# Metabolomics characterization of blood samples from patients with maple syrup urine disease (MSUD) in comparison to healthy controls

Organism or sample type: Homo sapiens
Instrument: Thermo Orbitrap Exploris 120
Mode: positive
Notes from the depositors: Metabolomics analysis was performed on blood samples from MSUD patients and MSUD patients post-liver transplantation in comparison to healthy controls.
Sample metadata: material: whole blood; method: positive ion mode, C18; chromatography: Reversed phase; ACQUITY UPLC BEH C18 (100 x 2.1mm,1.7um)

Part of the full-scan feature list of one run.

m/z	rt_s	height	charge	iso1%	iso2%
190.0975	337	2.2e6	-	-	-
295.0452	337	1.6e6	-	-	-
154.0360	337	1.6e6	-	-	-
94.0285	337	1.4e6	-	-	-
89.1158	337	1.1e6	-	-	-
202.0642	337	1.1e6	-	-	-
278.0117	337	8.5e5	-	-	-
223.9885	338	2.5e6	-	-	-
74.0328	338	5.0e6	-	-	-
146.0296	338	1.8e6	-	-	-
153.0392	338	1.8e6	-	-	-
218.9832	338	1.5e6	-	-	-
200.9728	338	9.4e5	-	-	-
95.5459	339	2.6e6	-	-	-
97.0012	339	1.2e6	-	-	-
277.0155	339	9.8e5	-	-	-
303.0767	339	4.6e6	-	-	-
84.0665	339	2.2e6	-	-	-
139.5271	339	2.0e6	-	-	-
262.0309	339	9.3e5	-	-	-
285.0469	340	3.2e6	-	-	-
305.0742	340	1.5e6	-	-	-
187.0812	340	1.4e6	-	-	-
141.1133	340	8.7e5	-	-	-
170.0240	340	8.5e5	-	-	-
275.0180	340	2.0e6	-	-	-
101.0254	340	1.9e6	-	-	-
162.0792	340	9.2e5	-	-	-
102.0916	341	1.3e7	-	-	-
140.0555	341	6.6e6	-	-	-
157.0582	341	3.6e6	1	15	-
103.1313	341	2.8e6	-	-	-
178.0477	341	2.7e6	-	-	-
83.0150	341	2.4e6	-	-	-
101.0451	341	1.2e6	-	-	-
190.0740	341	1.2e6	-	-	-
82.5518	341	9.6e5	-	-	-
92.0431	341	7.9e5	-	-	-
104.0615	341	3.4e6	-	-	-
186.0608	341	1.4e6	-	-	-
